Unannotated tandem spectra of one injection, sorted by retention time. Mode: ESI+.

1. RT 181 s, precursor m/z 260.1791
Product m/z	Int.
104.0499	17
117.0310	13
120.0826	10
121.0784	9
130.0691	32
134.0609	10
146.0652	20
147.0664	20
158.0602	25
159.0677	89
159.9069	10
160.0661	12
162.0564	39
172.0757	21
173.0829	11
175.0654	100
176.0673	32
184.0718	17
186.0898	23
188.0648	11
190.0893	13
199.1045	10

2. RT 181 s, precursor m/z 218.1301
Product m/z	Int.
83.0497	11
106.0685	6
129.0679	6
130.0691	13
130.1200	9
131.0669	8
146.0635	7
147.0701	9
158.0577	8
159.0676	100
160.0682	13
162.0499	11
175.0658	21
176.0679	18
185.0873	15
186.0982	11
187.0958	11
216.0969	9

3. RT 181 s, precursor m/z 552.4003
Product m/z	Int.
70.0657	6
147.0778	5
167.1441	4
183.1502	35
197.1398	5
211.1457	43
212.1485	6
217.1317	5
229.1563	100
230.1521	6
237.1655	4
278.1069	5
305.1702	4
310.2238	6
324.2315	7
325.2195	4
338.2325	6
342.2415	6
355.1308	4
365.1824	4
421.2848	7
434.1563	4

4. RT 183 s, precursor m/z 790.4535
Product m/z	Int.
120.0837	5
136.0762	8
155.0813	15
217.1355	7
229.1566	52
230.1592	6
233.1267	22
245.1290	6
253.1328	3
261.1243	21
286.1787	20
287.1807	4
383.2324	100
384.2348	19
390.1814	5
399.2049	3
408.1898	8
505.2424	4
530.2980	11
531.3034	4
562.2800	4
627.3569	4

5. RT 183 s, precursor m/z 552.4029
Product m/z	Int.
87.0998	4
183.1493	33
211.1483	46
212.1474	11
213.1027	4
216.1468	4
217.1318	8
229.1538	100
230.1581	20
244.1163	4
311.2238	4
318.1548	4
324.2362	8
325.2338	8
326.2022	4
342.2467	4
350.0444	4
414.1654	4
425.7773	4
439.2967	10
455.7066	4
531.2755	4

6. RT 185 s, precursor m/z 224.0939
Product m/z	Int.
130.0380	3
152.0520	4
153.0485	3
154.0457	4
169.0724	2
171.0618	3
179.0606	100
180.0649	20
181.0768	12
183.0497	2
186.2337	2
196.0959	2
197.0751	9
207.0573	48
208.0577	11
222.1856	2

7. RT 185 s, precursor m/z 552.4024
Product m/z	Int.
70.0658	11
86.0981	6
98.0639	4
168.0683	3
183.1507	32
193.1405	4
211.1452	51
212.1503	10
229.1545	100
230.1618	8
244.1262	5
245.1231	3
247.1130	6
306.2113	4
307.2336	4
308.1952	4
324.2312	14
325.1046	3
342.2416	9
439.2766	5
440.6616	3
475.2323	4

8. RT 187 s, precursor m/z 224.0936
Product m/z	Int.
120.0495	4
130.0472	4
132.0464	2
150.0375	3
152.0506	16
153.0467	10
165.0903	2
166.1156	2
170.0809	4
171.0561	8
178.0280	2
179.0613	100
180.0663	18
181.0770	3
182.0819	4
196.0851	7
197.0661	3
198.0715	4
207.0566	25
208.0641	6
209.1111	5

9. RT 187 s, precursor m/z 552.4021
Product m/z	Int.
70.0732	3
86.0974	9
169.1358	3
183.1501	27
184.1609	4
193.1351	5
211.1462	49
212.1559	6
229.1555	100
230.1609	4
259.0772	4
306.2252	4
321.0260	3
324.1512	3
324.2286	5
327.8453	5
334.6781	4
342.2344	8
357.1273	3
385.2433	3
439.2666	3
501.7275	5

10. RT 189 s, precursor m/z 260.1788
Product m/z	Int.
93.0494	4
94.0683	5
116.0471	6
134.0682	4
146.0624	18
147.0706	32
158.0584	7
159.0687	70
160.0809	6
162.0560	28
172.0800	21
173.0772	9
175.0624	100
176.0689	18
177.0768	6
184.0725	14
185.0837	10
186.0890	29
188.0702	20
189.0595	6
198.0984	8
258.2878	6

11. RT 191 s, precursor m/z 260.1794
Product m/z	Int.
130.0728	6
132.0503	5
146.0575	19
147.0672	30
158.0565	12
159.0688	70
160.0711	8
162.0553	20
172.0813	6
173.0845	5
174.0557	14
175.0632	100
176.0681	18
183.0702	7
186.0883	24
188.0725	36
189.0784	5
198.0877	7
199.0956	5
200.1085	7
242.1571	11
258.1452	6

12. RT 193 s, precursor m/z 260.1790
Product m/z	Int.
130.0652	4
146.0634	17
147.0697	15
154.0695	4
158.0610	9
159.0686	63
160.0722	9
162.0564	23
172.0778	23
173.0786	5
175.0638	100
176.0694	17
184.0743	7
186.0917	28
187.0929	13
188.0704	13
189.0839	16
198.0963	8
212.0975	4
214.1240	5
242.1559	12
258.1555	9

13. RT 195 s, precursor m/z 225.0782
Product m/z	Int.
128.0489	4
129.0462	5
130.0400	7
131.0450	5
149.1274	4
151.9564	6
152.0601	8
153.0426	4
154.0614	3
170.0626	9
171.0563	11
178.0315	9
179.0611	100
180.0598	33
183.0637	5
195.1135	3
197.0711	12
199.0955	4
207.0552	43
208.0588	7
209.0467	5
210.1263	4

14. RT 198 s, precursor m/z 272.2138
Product m/z	Int.
144.0403	36
156.1013	35
159.0134	39
160.0728	73
161.0776	45
168.0682	30
172.0804	56
173.0878	42
175.0623	29
184.0765	88
185.0872	36
186.0597	22
199.0504	22
200.1040	36
245.1429	22
270.1895	100

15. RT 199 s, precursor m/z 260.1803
Product m/z	Int.
116.0487	3
130.0631	4
144.0491	4
146.0618	9
147.0667	14
158.0632	13
159.0684	46
160.0705	9
162.0559	15
172.0790	9
173.0887	3
175.0645	100
176.0672	17
186.0875	25
187.0886	4
188.0718	8
189.0762	5
198.0926	4
202.0882	4
202.2192	3
214.1178	3
216.1020	4

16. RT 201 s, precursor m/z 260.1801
Product m/z	Int.
116.0563	3
130.0664	5
144.0452	3
146.0601	11
147.0689	18
158.0586	11
159.0702	65
160.0695	9
162.0567	17
172.0758	13
173.0822	6
174.0560	3
175.0647	100
176.0705	10
184.0753	2
186.0894	19
187.0952	3
188.0721	10
189.0774	5
200.1093	4
201.0698	2
258.1510	7

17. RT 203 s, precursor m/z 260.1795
Product m/z	Int.
120.0427	4
129.0608	3
130.0672	4
133.0592	3
144.0436	4
146.0591	9
147.0675	21
158.0583	5
159.0719	43
160.0733	6
162.0564	14
164.0766	3
168.0850	3
172.0777	18
175.0644	100
176.0692	12
177.0716	3
186.0906	24
188.0742	27
200.1064	4
212.1084	4
214.1218	5

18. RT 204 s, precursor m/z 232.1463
Product m/z	Int.
130.0692	13
145.0443	6
146.0630	8
147.0693	12
158.0633	15
159.0691	100
160.0717	8
161.0778	7
162.0609	31
163.0577	7
171.8909	6
172.0757	17
174.0873	8
175.0633	27
184.0657	5
186.0227	5
186.0918	92
187.1000	7

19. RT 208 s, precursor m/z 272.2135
Product m/z	Int.
84.0810	14
123.1138	9
130.0692	10
147.0733	11
158.0746	10
159.0654	100
160.0683	10
168.0850	10
172.0753	35
177.0347	8
184.0737	69
185.0841	43
186.0738	16
188.0689	13
193.0536	10
198.0897	10
212.1084	12
229.0789	11
254.2173	15
256.1416	10
263.2079	13
270.1849	83

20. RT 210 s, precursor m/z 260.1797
Product m/z	Int.
116.0520	5
130.0638	5
144.0426	4
146.0573	18
147.0677	13
148.0692	3
158.0628	10
159.0692	60
160.0678	4
162.0580	31
163.0603	3
172.0746	18
173.0785	8
175.0642	100
176.0671	17
186.0928	21
188.0724	13
189.0768	3
198.0957	4
200.1076	4
214.1210	3
258.1581	6

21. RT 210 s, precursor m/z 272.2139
Product m/z	Int.
120.9174	13
146.0596	16
158.0509	14
159.0679	100
160.0685	24
162.0584	31
172.0769	52
173.0799	19
175.0646	28
184.0804	84
185.0860	38
186.0885	17
189.0893	17
198.0990	25
200.1090	11
202.1046	13
231.1484	20
241.0790	11
246.1826	16
257.1631	10
269.9937	11
270.1867	97

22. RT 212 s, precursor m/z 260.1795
Product m/z	Int.
130.0681	7
144.0407	5
146.0594	17
147.0709	24
158.0593	12
159.0699	53
160.0704	7
162.0564	17
172.0778	18
173.0817	8
175.0633	100
176.0708	12
184.0798	7
186.0899	20
188.0710	10
189.0752	5
198.0885	4
199.0914	3
202.0897	4
214.1180	5
242.1593	5
258.1807	6

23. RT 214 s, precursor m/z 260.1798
Product m/z	Int.
146.0604	16
147.0690	16
156.0777	4
158.0625	13
159.0695	65
160.0726	5
162.0571	21
172.0768	15
173.0819	3
174.0498	3
175.0642	100
176.0674	10
183.0692	4
184.0841	4
185.0788	3
186.0906	24
187.0888	4
188.0703	19
189.0785	9
198.0927	8
200.1059	9
258.1542	5

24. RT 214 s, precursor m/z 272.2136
Product m/z	Int.
92.0641	11
116.0473	12
130.0656	12
158.0507	9
159.0681	100
160.0683	42
168.0190	11
168.0851	14
172.0772	50
173.0797	31
175.0643	19
180.0753	9
184.0784	50
185.0815	27
186.0920	13
188.0651	9
198.0950	12
212.1085	11
214.1183	11
225.1217	9
226.1270	8
270.1868	97

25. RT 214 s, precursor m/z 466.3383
Product m/z	Int.
135.1216	12
158.0800	13
159.1163	22
161.1338	28
199.1442	20
209.1307	19
211.1522	18
213.1647	38
226.1560	19
227.1440	40
229.1588	17
239.1725	14
241.1922	14
253.1903	29
278.1888	13
293.2347	16
319.2432	51
320.2523	15
337.2535	70
338.2712	26
412.2845	100
413.2838	25

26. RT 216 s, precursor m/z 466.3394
Product m/z	Int.
145.0996	19
158.0860	17
159.1209	28
161.1382	13
185.1039	14
187.1559	19
199.1477	30
209.1275	23
211.1523	17
215.1792	14
227.1441	27
228.1461	19
238.1383	19
263.1822	18
304.1912	24
319.2443	53
320.2461	34
328.1342	13
337.2577	86
338.2551	25
412.2839	100
413.2927	24

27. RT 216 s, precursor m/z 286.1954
Product m/z	Int.
147.0701	19
158.0625	21
159.0719	69
160.0787	12
162.0551	24
172.0789	38
174.0704	12
175.0635	40
176.0775	13
183.0697	18
184.0771	68
185.0847	18
186.0876	45
198.0924	45
200.0861	23
202.1069	16
212.1082	25
213.1120	13
240.1360	19
244.1660	20
270.1875	100
284.1889	14

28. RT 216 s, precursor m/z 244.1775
Product m/z	Int.
91.0577	11
117.0586	10
129.0607	10
130.0619	14
144.0480	13
145.0519	11
146.0609	54
147.0701	33
158.0623	12
159.0687	100
160.0741	14
168.0766	12
170.0656	10
172.0766	33
174.0562	41
175.0615	60
184.0805	19
185.0787	18
186.0656	15
188.0730	26
200.1000	12
242.1556	31

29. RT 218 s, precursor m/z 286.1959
Product m/z	Int.
130.0658	17
144.0525	12
147.0624	18
156.0835	37
158.0567	42
159.0695	100
160.0728	34
162.0553	33
170.0657	14
172.0759	92
173.0879	20
174.0640	21
175.0663	58
184.0768	91
185.0842	33
186.0959	20
198.0868	25
202.0753	13
216.1093	13
226.1268	32
270.1857	73
271.1965	22

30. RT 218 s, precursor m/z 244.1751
Product m/z	Int.
91.0577	5
130.0678	3
146.0611	20
147.0592	3
158.0620	4
159.0738	39
160.0663	9
161.0697	5
168.0767	4
172.0777	22
173.0879	8
174.0611	8
175.0635	28
177.0770	4
185.0905	5
186.0574	4
188.0649	4
202.0836	3
214.1181	4
230.1026	4
242.1560	8
244.1718	100

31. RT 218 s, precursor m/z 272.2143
Product m/z	Int.
120.0497	9
146.0593	9
154.0694	9
159.0687	85
160.0676	26
168.0797	9
169.0863	9
170.0657	7
172.0757	100
173.0838	9
174.0536	8
175.0622	27
176.0607	7
184.0777	62
185.0848	49
186.0803	9
188.0824	10
198.0896	12
200.1042	7
201.0972	9
212.1176	7
270.1880	75

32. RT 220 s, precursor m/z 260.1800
Product m/z	Int.
133.0469	3
146.0619	11
147.0682	20
158.0611	9
159.0688	62
160.0715	6
162.0570	21
172.0751	15
173.0807	4
174.0608	3
175.0646	100
176.0657	14
183.0645	3
184.0775	5
185.0862	2
186.0891	27
187.0912	5
188.0706	14
189.0746	5
198.0914	8
199.0958	5
258.1547	6

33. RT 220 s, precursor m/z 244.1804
Product m/z	Int.
145.0518	8
146.0610	12
147.0684	9
154.0693	9
156.0615	5
159.0686	100
160.0695	22
162.0559	7
168.0848	8
172.0744	44
175.0708	12
176.0690	5
184.0767	22
185.0821	14
186.0674	13
188.0735	14
198.0984	7
213.0747	5
215.1077	4
226.0979	5
242.1580	13
242.2574	5

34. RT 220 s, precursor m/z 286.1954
Product m/z	Int.
130.0684	37
133.0591	18
146.0592	27
158.0589	54
159.0680	98
160.0715	28
162.0535	37
172.0771	45
173.0845	20
175.0615	65
176.0693	37
183.0671	15
184.0788	41
185.0891	15
198.0923	46
199.0932	28
202.1106	14
212.1044	15
214.1180	15
240.1322	17
269.1662	18
270.1856	100

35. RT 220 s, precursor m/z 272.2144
Product m/z	Int.
143.0781	7
144.0403	7
146.0515	8
158.0504	7
159.0702	83
160.0750	7
162.0579	15
167.0699	8
168.0848	25
172.0783	74
173.0842	11
174.0899	6
175.0690	9
176.0605	8
184.0774	94
185.0831	63
186.0884	19
187.0940	7
198.0874	23
199.0955	12
206.1447	7
270.1894	100

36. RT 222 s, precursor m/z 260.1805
Product m/z	Int.
130.0676	4
144.0447	5
146.0618	13
147.0696	26
158.0628	9
159.0699	100
160.0702	9
162.0561	20
172.0773	25
173.0813	5
175.0640	98
176.0700	12
183.0710	6
184.0785	6
186.0909	27
188.0737	14
189.0808	4
198.0916	8
200.1095	3
214.1221	4
242.1548	3
258.1552	7

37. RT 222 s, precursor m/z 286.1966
Product m/z	Int.
128.0490	13
156.0775	17
158.0585	38
159.0681	100
160.0800	44
172.0806	36
175.0631	55
176.0691	24
180.0836	13
183.0696	33
184.0771	54
186.0639	28
198.0908	77
200.1041	12
214.1274	17
216.1093	18
226.1268	29
227.1343	15
228.1344	14
240.1392	13
269.1663	20
270.1843	65

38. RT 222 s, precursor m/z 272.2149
Product m/z	Int.
95.0538	7
130.0722	7
145.0755	6
146.0593	7
158.0635	9
159.0117	6
159.0718	100
160.0732	17
162.0499	5
168.0836	5
172.0763	50
173.0873	11
175.0624	24
176.0536	6
184.0763	70
185.0847	46
186.0932	13
187.1046	5
188.0704	11
198.0896	10
214.1274	5
270.1865	72

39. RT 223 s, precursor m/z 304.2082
Product m/z	Int.
77.0350	15
106.0686	10
115.0537	15
144.0481	11
159.0697	30
162.0561	9
173.0795	11
175.0671	13
176.0698	30
189.0644	13
190.0455	10
198.0886	21
200.0681	24
209.0837	10
219.9964	11
231.0995	10
243.1314	13
245.1132	11
284.1665	24
286.1813	100
287.1832	28
302.1763	20

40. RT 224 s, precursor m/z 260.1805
Product m/z	Int.
144.0433	4
145.0504	4
146.0617	11
147.0684	16
158.0615	16
159.0691	100
160.0723	9
162.0573	20
172.0780	27
173.0821	5
174.0569	4
175.0632	84
176.0668	13
183.0670	4
184.0756	3
186.0906	30
188.0701	16
189.0787	5
198.0932	6
214.1225	3
242.1513	4
258.1558	3

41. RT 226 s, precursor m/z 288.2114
Product m/z	Int.
146.0653	10
147.0701	9
158.0614	15
159.0695	100
160.0736	14
162.0565	14
172.0794	17
173.0815	8
174.0608	8
175.0620	34
176.0663	10
184.0770	30
185.0786	17
186.0914	25
188.0720	10
198.0919	21
199.0949	14
201.0791	7
202.0927	12
212.1118	12
270.1861	38
286.1805	82

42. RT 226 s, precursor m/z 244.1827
Product m/z	Int.
68.0133	6
118.0677	5
120.0846	4
130.0650	4
132.0759	3
146.0593	9
147.0690	18
158.0615	4
159.0688	100
160.0746	4
169.0863	6
172.0794	24
173.0792	8
174.0536	4
175.0642	17
183.0725	3
184.0795	10
185.0826	17
186.0886	5
187.0645	8
228.0382	3
242.1550	18

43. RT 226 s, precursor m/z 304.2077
Product m/z	Int.
134.0536	7
145.0520	7
158.0640	8
159.0720	24
159.9473	7
172.0695	11
174.0536	22
175.0636	32
176.0724	19
184.0736	22
186.0599	29
188.0802	7
190.0719	8
198.1003	21
200.0820	8
213.0748	10
264.0979	10
284.1711	15
285.1559	8
286.1837	100
287.1837	19
302.1826	18

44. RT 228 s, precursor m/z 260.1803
Product m/z	Int.
130.0667	5
144.0454	3
146.0610	6
147.0692	12
158.0620	10
159.0694	100
160.0723	10
162.0572	24
163.0575	3
172.0771	27
173.0841	5
175.0645	52
176.0683	11
184.0764	4
186.0932	41
187.0954	7
188.0718	16
198.0925	5
200.1091	2
214.1226	3
242.1561	3
258.1531	3

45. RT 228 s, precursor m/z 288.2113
Product m/z	Int.
158.0600	17
159.0681	51
160.0730	7
162.0536	7
172.0761	20
173.0865	4
175.0627	13
176.0680	7
184.0773	28
185.0841	6
186.0885	11
188.0697	10
198.0921	30
199.1014	7
200.1035	4
212.1064	3
226.1201	3
228.1432	5
268.1725	6
270.1859	100
271.1916	8
286.1821	34

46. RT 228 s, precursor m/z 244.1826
Product m/z	Int.
130.0656	7
145.0521	7
146.0594	17
147.0703	4
158.0625	5
159.0701	100
160.0729	22
162.0591	14
172.0759	30
173.0846	13
174.9462	5
175.0660	39
176.0777	5
177.0517	5
184.0770	22
185.0810	12
186.0568	9
187.0612	6
188.0726	7
198.0898	7
214.0903	4
242.1564	23

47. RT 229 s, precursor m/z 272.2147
Product m/z	Int.
117.0726	4
120.0498	4
139.0511	6
157.0826	4
158.0619	7
159.0689	100
160.0714	5
162.0568	13
168.0836	8
172.0769	60
173.0813	27
174.0838	7
175.0633	29
184.0768	84
185.0834	26
186.0892	16
188.0684	7
197.1221	4
198.0916	10
200.1111	4
248.0259	4
270.1876	99

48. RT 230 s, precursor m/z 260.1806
Product m/z	Int.
130.0672	8
144.0489	3
146.0612	9
147.0683	13
158.0618	14
159.0697	100
160.0721	10
162.0547	16
172.0770	31
173.0822	7
175.0647	73
176.0701	15
183.0673	3
184.0777	6
186.0920	38
187.0933	3
188.0716	17
198.0929	9
199.0958	5
200.1077	5
214.1219	4
258.1524	5

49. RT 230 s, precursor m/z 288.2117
Product m/z	Int.
130.0674	11
144.0480	6
146.0634	8
147.0677	5
158.0569	16
159.0687	97
162.0551	13
172.0781	19
175.0625	26
183.0692	8
184.0776	38
185.0837	11
186.0884	18
188.0690	10
189.0775	8
198.0893	49
199.1059	7
213.1119	9
216.1091	10
270.1855	100
271.1886	36
286.1844	62

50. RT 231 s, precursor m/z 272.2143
Product m/z	Int.
105.0274	5
145.0518	4
147.0663	4
158.0598	9
159.0698	84
160.0720	16
162.0579	7
168.0830	14
172.0756	51
173.0794	4
174.0494	6
175.0650	11
176.0722	5
184.0766	91
185.0861	36
186.0949	21
187.0924	4
188.0647	11
198.0950	6
200.1071	4
224.1088	5
270.1885	100

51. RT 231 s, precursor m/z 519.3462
Product m/z	Int.
148.0843	2
159.0677	4
162.0601	4
258.1548	21
259.1512	3
260.1658	100
261.1702	13
262.1751	3
484.6574	2

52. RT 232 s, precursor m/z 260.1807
Product m/z	Int.
130.0665	6
146.0603	11
147.0691	14
158.0619	10
159.0692	85
160.0720	8
162.0562	21
172.0768	22
173.0805	4
175.0648	100
176.0698	13
184.0761	10
185.0855	3
186.0917	30
187.0941	4
188.0721	20
189.0751	4
198.0916	12
199.0959	4
200.1028	4
214.1269	3
258.1508	9

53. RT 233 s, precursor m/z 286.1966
Product m/z	Int.
116.0470	10
130.0648	11
146.0648	19
147.0708	27
158.0584	16
159.0697	100
160.0749	11
162.0596	19
172.0781	34
173.0828	8
175.0654	54
176.0662	9
183.0695	21
184.0766	62
186.0636	20
188.0713	21
198.0921	76
201.0787	9
202.1013	13
211.0953	9
226.1216	10
270.1847	11

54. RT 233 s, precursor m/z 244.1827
Product m/z	Int.
120.0844	2
129.0750	2
146.0684	7
158.0630	3
159.0690	100
160.0668	10
168.0864	5
169.1025	3
172.0764	34
173.0807	6
175.0647	19
184.0769	38
185.0805	19
186.0617	11
187.0733	3
188.0684	3
190.0803	2
191.0658	3
210.0799	3
212.1079	2
241.8506	2
242.1561	33

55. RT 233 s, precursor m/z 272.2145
Product m/z	Int.
130.0617	3
159.0688	100
160.0749	12
162.0561	4
168.0833	5
169.0900	2
172.0767	42
173.0771	5
174.0851	2
175.0631	14
176.0489	3
183.0670	2
184.0782	55
185.0859	26
186.0896	9
188.0703	4
198.0890	12
200.1072	3
202.0580	2
216.0940	2
225.1880	2
270.1856	79

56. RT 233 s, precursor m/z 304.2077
Product m/z	Int.
123.1135	13
131.0667	10
144.0478	11
146.0513	11
159.0713	30
160.0759	15
172.0661	12
173.0792	9
175.0656	27
176.0688	18
184.0790	17
198.0892	12
199.0952	11
201.0697	9
203.0811	11
212.1079	10
214.1177	12
225.1261	9
286.1794	100
287.1779	25
288.1770	14
302.1735	23

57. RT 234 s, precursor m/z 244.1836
Product m/z	Int.
130.0675	2
146.0613	3
158.0595	4
159.0694	100
160.0739	10
168.0820	2
172.0767	39
173.0820	7
175.0640	3
184.0771	19
185.0838	17
186.0652	6
242.1554	13

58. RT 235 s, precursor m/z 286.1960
Product m/z	Int.
158.0601	9
159.0691	100
160.0725	18
162.0572	28
172.0753	40
174.0531	13
175.0653	60
176.0713	9
183.0681	12
184.0776	42
185.0822	12
186.0882	32
188.0743	37
198.0946	55
199.0950	14
200.0728	10
202.0863	10
210.0948	9
212.1058	22
214.1230	9
240.1450	12
284.2032	11

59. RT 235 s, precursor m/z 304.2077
Product m/z	Int.
117.0518	7
132.0465	7
158.0585	7
159.0649	19
160.0713	11
161.0777	8
172.0796	7
174.0547	31
175.0667	24
176.0706	14
184.0742	17
185.0852	8
186.0511	8
188.0785	8
189.1678	7
198.0958	9
212.1082	14
230.1992	9
252.0469	8
284.1664	16
286.1839	100
287.1849	36

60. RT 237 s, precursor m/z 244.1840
Product m/z	Int.
130.0670	3
158.0594	3
159.0693	100
160.0721	9
172.0773	27
173.0815	7
186.0578	2

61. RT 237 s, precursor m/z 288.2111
Product m/z	Int.
146.0622	11
147.0633	9
158.0612	19
159.0669	75
160.0719	28
162.0550	21
172.0756	28
174.0551	19
175.0652	60
176.0681	24
183.0731	21
184.0743	40
185.0813	17
186.0811	24
188.0750	12
198.0918	64
199.0909	9
202.0889	8
212.1063	15
240.1411	14
270.1840	13
286.1827	100

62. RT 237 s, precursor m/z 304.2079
Product m/z	Int.
146.0564	4
156.0806	3
158.0554	5
159.0688	17
160.0721	7
172.0738	8
174.0534	4
175.0684	4
176.0708	18
183.0751	5
184.0758	13
185.0785	5
186.0643	7
188.0715	6
198.0943	11
202.0871	5
212.1080	3
240.1389	5
268.1526	4
286.1806	100
287.1810	13
302.1788	6

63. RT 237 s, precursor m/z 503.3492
Product m/z	Int.
135.1127	18
154.1325	6
159.0730	5
171.0393	6
171.1310	12
176.0604	7
184.1346	6
187.0695	4
194.1708	4
204.0270	6
217.1315	7
244.1699	100
245.1715	7
260.1661	38
261.1640	8
263.2592	5
267.0057	5
272.1966	6
276.1543	5
284.2091	4
288.1880	4
374.7568	6

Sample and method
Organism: Pseudomonas aeruginosa
Mass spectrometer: microTOF LC
Sample: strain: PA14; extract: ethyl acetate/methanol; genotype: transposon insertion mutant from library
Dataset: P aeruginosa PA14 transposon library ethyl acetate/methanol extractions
